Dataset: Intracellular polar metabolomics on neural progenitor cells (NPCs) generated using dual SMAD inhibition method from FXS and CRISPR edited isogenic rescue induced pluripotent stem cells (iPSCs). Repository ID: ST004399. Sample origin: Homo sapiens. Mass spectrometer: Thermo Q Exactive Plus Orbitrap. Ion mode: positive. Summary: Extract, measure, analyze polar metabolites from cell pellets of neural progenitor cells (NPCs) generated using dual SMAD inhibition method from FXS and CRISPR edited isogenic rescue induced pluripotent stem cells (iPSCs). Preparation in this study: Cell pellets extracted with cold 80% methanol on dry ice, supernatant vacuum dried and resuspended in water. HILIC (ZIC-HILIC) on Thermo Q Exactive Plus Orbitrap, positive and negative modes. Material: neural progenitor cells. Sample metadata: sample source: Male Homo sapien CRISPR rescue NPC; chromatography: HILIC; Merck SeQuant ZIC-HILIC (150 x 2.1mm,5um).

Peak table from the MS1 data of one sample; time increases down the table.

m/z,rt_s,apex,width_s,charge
137.071,6,1.7e5,14,-
204.066,6,4.4e4,10,-
163.050,7,5.1e4,13,-
205.108,9,5.0e4,12,-
182.165,9,4.4e4,30,-
248.113,10,4.7e4,13,-
223.165,10,4.2e4,27,-
232.108,12,5.1e4,19,-
196.108,15,4.4e4,6,-
144.927,15,4.3e4,23,-
453.209,15,3.0e4,13,-
178.132,16,7.2e4,26,-
228.134,17,4.5e4,22,-
541.261,19,4.0e4,14,-
251.248,19,3.6e4,13,-
208.022,20,1.0e5,35,-
282.119,20,5.5e4,12,-
144.138,20,4.1e4,17,-
270.097,20,3.9e4,9,-
192.088,22,4.6e4,19,-
156.065,22,4.5e4,22,-
164.057,22,4.4e4,22,-
203.121,22,3.7e4,13,-
126.103,23,3.3e5,16,-
137.071,23,2.0e5,12,-
146.137,23,6.4e4,23,-
283.175,23,5.2e4,33,-
432.280,23,4.8e4,16,-
388.254,23,4.5e4,9,-
409.271,23,3.9e4,16,-
214.099,23,3.8e4,10,-
145.985,23,3.4e4,23,-
91.055,25,2.4e5,26,-
227.139,25,5.6e4,33,-
186.222,25,4.4e4,7,-
353.145,25,4.3e4,26,-
139.988,25,3.7e4,26,-
205.064,26,5.5e4,10,-
189.066,28,6.7e4,16,-
174.103,28,6.2e4,49,-
116.090,28,5.5e4,29,-
239.212,28,5.0e4,14,-
236.103,28,4.7e4,12,-
130.164,28,4.4e4,13,-
235.080,29,5.7e4,30,-
123.067,29,4.9e4,14,-
75.056,29,4.7e4,16,-
89.060,29,3.7e4,14,-
97.040,30,4.9e4,30,-
73.085,30,4.8e4,19,-
113.060,30,4.4e4,16,-
180.065,32,4.9e4,10,-
113.091,32,4.9e4,33,-
198.112,32,4.9e4,17,-
143.034,32,4.5e4,39,-
136.067,33,8.4e4,12,-
130.098,33,5.9e4,27,-
196.108,33,4.6e4,22,-
232.108,33,3.7e4,6,-
444.123,35,7.2e4,7,-
234.038,35,6.4e4,23,-
233.044,35,5.9e4,62,-
235.107,35,4.4e4,38,-
191.093,35,4.1e4,16,-
170.100,35,3.7e4,27,-
137.071,36,1.9e5,9,-
206.129,36,6.3e4,26,-
181.108,36,5.1e4,35,-
300.201,36,4.8e4,29,-
226.118,36,4.2e4,10,-
184.097,38,5.8e4,63,-
117.066,38,4.4e4,20,-
153.077,38,4.2e4,10,-
137.071,41,2.1e5,16,-
144.138,41,4.2e4,13,-
208.022,42,1.0e5,14,-
130.155,42,6.1e4,25,-
150.091,42,5.8e4,50,-
209.013,42,5.6e4,32,-
428.275,42,4.5e4,7,-
119.118,42,4.4e4,10,-
100.040,42,4.4e4,19,-
163.050,43,5.6e4,58,-
239.223,43,4.8e4,23,-
140.034,43,4.6e4,23,-
268.089,43,4.4e4,13,-
189.066,43,4.3e4,14,-
119.035,45,5.1e4,19,-
164.067,45,4.2e4,22,-
388.342,45,4.2e4,25,-
130.164,46,7.4e4,19,-
259.190,48,4.7e4,23,-
215.158,48,4.5e4,17,-
432.280,48,4.0e4,13,-
344.228,49,6.4e4,50,-
237.123,49,4.7e4,40,-
130.164,51,9.8e4,16,-
136.067,51,7.7e4,40,-
130.098,51,6.4e4,52,-
184.181,51,4.6e4,12,-
129.139,51,4.5e4,25,-
192.088,52,5.6e4,26,-
131.156,52,5.5e4,16,-
118.092,52,4.9e4,43,-
150.077,53,3.0e5,50,-
196.108,53,6.4e4,26,-
409.183,53,5.7e4,32,-
147.092,53,5.7e4,30,-
353.145,53,5.1e4,20,-
283.175,53,5.0e4,40,-
234.038,53,5.0e4,12,-
214.099,53,5.0e4,7,-
479.192,53,4.5e4,13,-
186.222,53,4.0e4,9,-
91.055,55,2.9e5,9,-
140.082,55,2.1e5,107,-
208.022,55,8.8e4,12,-
117.066,55,4.7e4,12,-
181.108,56,6.2e4,43,-
244.083,56,5.3e4,25,-
365.157,56,5.2e4,33,-
235.080,56,5.1e4,17,-
71.061,58,6.1e4,22,-
132.166,58,5.1e4,25,-
156.138,58,3.9e4,17,-
91.055,59,2.6e5,6,-
164.082,59,8.7e4,100,-
154.050,59,7.2e4,88,-
277.095,59,6.4e4,19,-
75.056,59,6.0e4,26,-
213.113,59,5.5e4,23,-
165.077,59,5.5e4,46,-
326.280,59,4.5e4,16,-
116.090,61,6.3e4,59,-
157.045,61,6.3e4,59,-
164.057,61,5.7e4,69,-
339.373,61,5.0e4,42,-
186.076,62,7.0e4,79,-
241.118,62,5.3e4,13,-
198.149,62,4.5e4,14,-
85.040,64,4.5e4,14,-
332.331,65,1.4e5,9,-
154.097,65,1.4e5,105,-
192.175,65,1.2e5,39,-
158.117,65,7.2e4,69,-
140.034,65,5.2e4,26,-
321.131,65,5.2e4,14,-
129.055,65,5.0e4,17,-
113.090,65,4.8e4,7,-
268.089,65,4.7e4,12,-
178.098,66,7.6e4,91,-
100.051,66,6.1e4,71,-
128.107,66,4.9e4,25,-
196.133,66,3.9e4,25,-
178.116,68,7.1e4,25,-
205.108,68,5.2e4,29,-
73.085,68,4.7e4,17,-
150.077,69,2.7e5,50,-
136.067,69,8.2e4,17,-
193.108,69,6.8e4,61,-
184.181,69,6.6e4,22,-
144.927,69,6.5e4,62,-
388.253,69,6.2e4,56,-
123.067,69,5.7e4,49,-
124.052,69,5.6e4,19,-
129.139,69,5.3e4,16,-
100.040,69,5.0e4,16,-
182.165,69,4.8e4,22,-
177.139,69,4.3e4,13,-
156.065,69,4.3e4,30,-
137.071,71,2.2e5,53,-
138.091,71,6.7e4,48,-
156.077,71,6.4e4,55,-
160.076,71,5.6e4,97,-
175.108,71,5.6e4,42,-
157.061,71,5.1e4,19,-
228.134,71,5.1e4,66,-
97.040,72,6.1e4,58,-
169.133,72,6.0e4,94,-
117.066,72,5.2e4,9,-
202.127,72,4.9e4,19,-
163.133,72,4.7e4,13,-
200.058,72,4.6e4,23,-
118.092,72,4.6e4,12,-
189.066,72,4.5e4,17,-
140.107,72,4.4e4,10,-
89.060,74,3.9e4,12,-
240.170,74,3.3e4,9,-
122.060,75,7.7e4,88,-
208.022,77,8.6e4,20,-
212.139,77,6.5e4,43,-
344.227,77,5.9e4,13,-
225.087,77,5.4e4,22,-
277.095,77,5.2e4,30,-
182.190,77,5.0e4,13,-
172.169,78,4.3e4,25,-
186.222,78,3.9e4,17,-
91.055,79,2.8e5,9,-
122.086,79,5.8e4,53,-
300.201,79,5.1e4,10,-
